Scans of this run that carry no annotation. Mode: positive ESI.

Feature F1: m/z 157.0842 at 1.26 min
84.958:32 88.983:26 93.069:36 97.968:55 98.986:31 102.093:38 106.994:32 113.096:37 115.999:35 116.972:35 117.093:33 130.035:49 134.990:38 139.073:24 141.130:23 157.082:100

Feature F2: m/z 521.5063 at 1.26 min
121.885:5 154.998:47 177.002:45 223.210:39 225.046:37 228.125:23 233.066:41 249.146:48 253.237:13 267.100:58 277.175:33 298.938:38 309.003:51 309.168:35 337.112:50 337.701:12 339.059:50 365.143:50 413.264:52 417.881:100 436.480:34 461.194:19 469.040:41 491.032:25 498.496:17 499.100:44 507.493:56 508.011:45 509.109:15

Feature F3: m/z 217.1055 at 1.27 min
101.060:23 125.063:26 127.072:16 135.080:24 135.928:34 140.080:27 143.999:33 145.102:33 147.985:30 148.065:25 155.072:24 157.998:9 173.107:23 174.990:22 182.931:17 183.102:21 185.142:28 192.979:27 199.093:26 199.132:34 204.962:8 217.107:100

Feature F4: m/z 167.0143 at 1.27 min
84.959:89 97.098:43 108.045:48 109.069:39 116.936:40 124.017:48 125.097:38 125.986:100 126.967:36 127.108:48 130.965:39 131.072:52 144.005:62 147.076:31 149.955:51 149.975:29 151.098:39

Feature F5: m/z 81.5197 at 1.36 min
79.017:100

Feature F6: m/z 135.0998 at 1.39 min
88.041:76 125.008:100

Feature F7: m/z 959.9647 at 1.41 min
311.165:13 367.943:5 439.111:9 443.979:14 448.869:14 451.771:10 458.543:15 459.754:13 531.964:5 594.838:13 600.126:6 614.900:10 627.953:7 712.947:15 726.900:17 728.967:5 756.486:8 804.113:9 815.746:9 816.934:9 825.970:7 832.468:14 834.980:13 843.969:4 847.940:8 888.932:9 903.954:13 912.855:9 922.048:8 922.822:13 940.053:7 949.977:11 953.833:5 956.951:7 958.008:11 959.965:100

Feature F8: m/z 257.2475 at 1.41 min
93.067:34 95.084:21 113.056:30 143.107:23 144.065:4 153.125:9 163.080:42 171.029:39 172.961:48 193.007:39 193.164:15 209.022:40 211.024:35 212.962:24 215.196:36 217.059:21 228.994:33 229.031:32 230.004:33 231.104:33 231.743:32 252.041:29 257.249:100

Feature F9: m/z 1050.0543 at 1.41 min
126.064:13 129.052:100 129.119:4 130.061:22 315.166:13 319.922:7 378.915:6 381.714:13 435.079:7 566.848:7 626.801:17 637.841:7 684.988:10 705.786:9 724.852:9 731.613:9 733.261:11 762.805:10 808.436:7 831.527:3 835.825:4 850.399:6 881.974:8 927.053:10 964.897:7 1005.954:10 1006.054:8 1006.960:6 1048.028:11

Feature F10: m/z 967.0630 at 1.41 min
129.045:25 163.076:32 227.942:37 257.933:24 268.921:33 309.122:36 383.941:28 432.030:18 434.673:17 485.670:45 523.953:15 541.768:33 572.248:26 636.269:13 665.605:18 678.007:35 710.335:28 722.293:25 760.306:25 767.104:18 769.995:17 779.001:40 785.078:15 788.126:18 789.965:23 790.024:50 922.000:100 922.019:87 923.009:65 923.620:14 925.006:34

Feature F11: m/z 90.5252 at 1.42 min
79.019:100 79.355:13 88.024:74 90.527:87

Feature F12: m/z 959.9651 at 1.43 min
255.850:22 427.854:21 454.550:16 458.419:8 559.923:13 574.870:12 606.020:15 630.659:11 643.604:3 669.426:5 725.372:18 734.998:14 804.802:16 808.691:17 848.949:14 912.104:14 943.113:18 947.384:11 955.979:14 957.611:11 958.003:17 959.963:100

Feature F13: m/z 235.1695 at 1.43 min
118.001:36 145.063:29 163.076:29 170.962:45 172.971:16 174.969:30 177.131:33 179.110:31 190.980:36 194.006:41 213.922:17 217.107:31 219.052:17 219.202:23 235.168:100

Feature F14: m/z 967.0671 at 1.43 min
184.899:2 229.932:16 259.934:13 288.001:18 319.929:24 385.936:18 409.803:15 431.935:13 496.879:21 507.847:20 513.230:31 540.837:15 595.877:10 620.857:12 626.483:7 649.013:7 677.975:13 678.981:15 770.001:12 790.016:12 792.322:17 842.993:7 907.794:12 909.216:11 922.019:100 923.008:18 923.143:13 924.020:13 925.024:8

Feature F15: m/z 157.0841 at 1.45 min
96.974:41 106.990:44 110.004:53 114.966:43 115.967:100 116.975:36 125.001:42 128.957:37 141.090:42 147.069:55 153.838:20 157.081:75

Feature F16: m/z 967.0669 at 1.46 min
191.104:13 229.938:14 231.922:11 333.010:14 339.107:18 342.925:11 357.946:9 359.121:13 437.079:10 462.982:12 470.804:13 474.412:12 545.964:7 640.881:8 656.906:13 677.965:9 743.190:7 765.942:14 774.725:14 790.016:13 790.380:7 790.536:10 790.985:8 798.305:7 808.000:7 809.132:8 824.015:14 886.093:10 914.408:8 922.010:100 922.109:13 923.035:25 924.026:10 924.903:6 925.006:8 925.745:6

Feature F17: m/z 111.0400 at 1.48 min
79.017:29 88.025:35 88.994:8 97.029:100 99.017:43 99.960:14 100.010:62 102.032:59 111.040:30

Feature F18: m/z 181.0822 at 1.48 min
97.970:51 98.045:8 99.041:44 113.963:52 123.039:37 126.962:41 129.061:45 129.973:33 138.064:47 140.981:36 141.956:100 143.052:8 143.998:40 144.919:27 152.988:16 156.140:43 158.965:30 159.967:40 162.970:45 163.140:33 164.107:38 170.964:55 173.970:39 179.107:48

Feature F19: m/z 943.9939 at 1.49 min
223.097:15 419.986:8 449.274:9 579.134:15 581.627:5 591.891:6 628.701:2 630.754:8 650.895:8 662.088:19 688.154:14 688.336:16 721.314:10 736.866:16 769.101:15 811.982:9 817.065:3 834.893:3 840.769:16 889.888:8 902.931:7 928.047:12 936.566:7 936.975:30 943.989:100

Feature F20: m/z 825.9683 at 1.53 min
195.067:27 248.923:18 308.884:17 331.969:16 331.994:28 357.054:18 357.897:16 398.974:12 405.292:25 448.916:11 459.980:20 469.923:21 471.931:18 485.201:16 519.570:3 523.994:18 531.955:16 538.974:21 563.990:19 579.077:24 579.948:17 581.944:14 584.920:18 616.347:17 616.831:12 652.933:29 659.330:18 662.165:15 668.782:19 693.937:18 711.927:14 726.117:12 825.978:100

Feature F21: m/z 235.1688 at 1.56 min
84.958:70 88.951:31 99.990:47 128.993:54 129.047:64 143.998:75 144.099:16 145.106:27 165.042:75 169.974:67 171.066:67 174.974:68 175.100:39 175.124:52 179.110:61 180.044:81 182.934:74 192.941:56 193.079:46 195.061:74 195.144:79 201.165:77 211.959:43 212.138:100 212.962:48 213.108:53 217.027:44 217.115:57 217.955:65 218.087:52 218.116:42 219.117:59

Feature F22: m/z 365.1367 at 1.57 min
109.098:53 154.095:16 176.986:38 250.010:39 251.113:33 299.058:37 299.846:42 300.999:56 319.157:42 338.341:49 361.104:31 363.104:53 365.134:100

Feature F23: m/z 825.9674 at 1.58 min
183.904:22 247.884:35 250.886:34 263.904:51 273.013:50 300.923:18 317.900:33 350.775:34 357.915:24 369.885:28 369.962:37 407.896:28 449.920:45 454.932:28 466.960:41 476.977:19 498.962:36 527.860:14 533.044:37 557.910:16 558.925:35 583.068:36 583.260:13 583.929:14 584.968:27 625.392:33 693.930:25 694.952:35 695.934:17 724.884:21 745.709:32 747.988:22 780.624:18 823.193:31 823.964:19 825.960:100

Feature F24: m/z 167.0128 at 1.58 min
83.019:51 84.958:34 98.956:28 106.988:41 107.087:33 125.957:40 125.988:100 126.040:27 131.051:43 134.071:37 143.994:45 148.948:38 148.974:91 149.116:51

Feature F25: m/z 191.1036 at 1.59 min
84.961:61 104.950:34 122.962:45 123.962:34 141.045:34 149.951:100 151.044:55 154.100:34 157.016:10 170.052:44 175.095:35 177.100:44 181.802:19 181.856:65

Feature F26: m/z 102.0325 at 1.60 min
78.987:18 79.016:100 79.049:3 79.084:4 84.081:13 84.959:16 87.944:16 88.023:93 88.079:6 89.025:19 91.028:22 97.029:35

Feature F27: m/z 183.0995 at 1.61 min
97.968:18 99.967:19 101.055:15 109.100:12 116.972:18 125.060:15 125.993:15 126.971:7 127.054:16 127.969:12 127.984:5 136.955:17 137.098:12 137.130:30 140.993:13 141.960:76 142.954:21 143.998:14 149.975:12 150.016:25 155.070:15 158.962:23 159.972:28 160.976:14 161.947:13 161.969:16 164.064:11 165.089:37 166.094:22 174.077:16 177.983:18 183.097:100

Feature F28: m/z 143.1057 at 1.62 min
84.962:22 97.102:31 97.964:20 101.952:22 102.004:9 107.048:26 117.978:30 125.056:34 125.095:59 125.981:21 126.087:19 126.971:18 129.967:21 136.953:27 143.110:100

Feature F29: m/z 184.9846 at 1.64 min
97.971:49 98.970:50 99.967:41 100.959:42 109.098:36 114.956:42 115.965:27 116.985:38 117.986:52 122.066:35 124.956:44 126.969:38 127.119:24 127.971:36 128.104:51 129.973:41 140.002:42 143.961:50 144.003:58 144.960:42 146.175:25 148.933:50 161.969:41 162.003:32 163.003:36 163.109:42 163.931:42 164.973:49 165.126:61 167.104:100 167.140:36 168.969:42 173.136:72 178.993:42 179.976:39 182.047:44

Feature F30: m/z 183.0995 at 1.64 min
81.068:29 85.103:29 95.049:32 97.966:71 97.998:35 104.038:30 113.959:27 116.972:28 117.984:20 124.994:21 125.056:26 125.982:29 126.967:21 128.936:19 131.971:7 140.965:21 141.000:30 141.959:53 142.971:37 143.958:35 143.996:15 149.096:20 156.137:20 158.970:22 159.970:22 161.968:22 165.011:22 166.949:29 167.147:26 183.098:100

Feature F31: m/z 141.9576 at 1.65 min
82.023:56 84.963:28 97.070:59 97.972:100 98.134:17 101.059:47 106.039:57 107.089:63 113.963:40 118.963:43 119.957:60 125.098:32 131.003:56 139.991:48 141.957:40

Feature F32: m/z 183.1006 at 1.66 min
97.968:41 97.984:9 98.971:20 109.069:14 111.117:22 113.966:46 116.975:16 123.075:19 124.077:20 125.068:18 125.939:17 127.973:34 133.910:19 141.959:59 142.104:20 143.961:48 146.934:21 147.949:21 158.975:16 159.969:59 160.994:18 161.070:25 161.972:29 162.038:21 165.091:40 165.134:21 165.172:5 167.104:21 177.980:17 178.015:3 183.100:100

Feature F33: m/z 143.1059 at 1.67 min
84.959:29 85.062:50 97.066:27 97.096:42 99.970:31 102.967:59 107.079:44 108.917:34 115.963:47 116.975:44 125.095:52 125.982:43 133.991:41 143.109:100

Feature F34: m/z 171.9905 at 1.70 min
84.965:40 88.015:44 106.889:39 114.092:100 116.994:29 119.999:48 125.986:33 126.105:33 126.982:30 127.036:36 130.003:51 131.955:25 132.002:71 135.082:41 135.115:36 135.947:42 140.953:13 142.066:48 150.015:61 153.052:39 154.092:30 155.075:42 156.013:32 159.005:35 163.056:39

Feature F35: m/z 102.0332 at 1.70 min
79.016:100 80.104:4 82.021:17 84.963:10 88.023:47 89.945:3 97.026:21

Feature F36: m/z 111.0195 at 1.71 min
79.017:100 82.010:39 88.004:37 88.020:83 90.004:44 98.031:48 99.017:46 100.012:40

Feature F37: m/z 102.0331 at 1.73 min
79.017:73 82.023:27 84.959:19 88.023:100 91.025:56 92.125:16 97.031:41 100.030:22

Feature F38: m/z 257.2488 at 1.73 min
85.064:74 89.054:57 103.074:100 113.961:72 117.089:70 123.117:64 140.059:93 142.995:95 153.130:93 171.032:74 173.957:92 189.125:95 198.049:67 198.223:72 211.070:67 216.043:97 221.148:62 223.906:82 238.211:20 239.133:66 239.164:70 240.245:67 255.029:72

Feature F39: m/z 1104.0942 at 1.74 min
180.100:16 183.098:100 184.061:10 184.102:17 483.108:9 582.299:3 597.837:7 656.044:19 699.909:8 798.761:16 802.201:9 849.935:13 851.247:8 854.001:20 944.003:17 944.026:14 944.966:7 1017.018:13 1041.946:11 1101.978:10

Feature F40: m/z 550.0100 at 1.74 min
95.013:47 115.959:41 256.092:31 266.992:38 267.933:66 283.922:39 297.250:61 306.050:48 311.896:50 377.190:38 404.959:48 409.820:6 442.508:44 460.117:45 467.312:11 473.992:34 486.206:46 489.106:41 526.489:48 526.991:45 527.480:17 528.024:61 528.111:40 528.985:50 531.111:12 531.203:28 536.993:36 539.510:100 547.523:45

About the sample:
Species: Homo sapiens
Mass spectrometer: maXis
Study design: Molecular traces left on hands and phones were sampled from volunteers, repeated 4 months after a first collection. The study asks how stable personal skin and lifestyle chemistry is on hands and phones over time.
Material: phone surface swab
Extract: ethanol-water (1:1)
Method: maXis Impact, ESI positive
Time: 4 months after first collection (Time2)
Project: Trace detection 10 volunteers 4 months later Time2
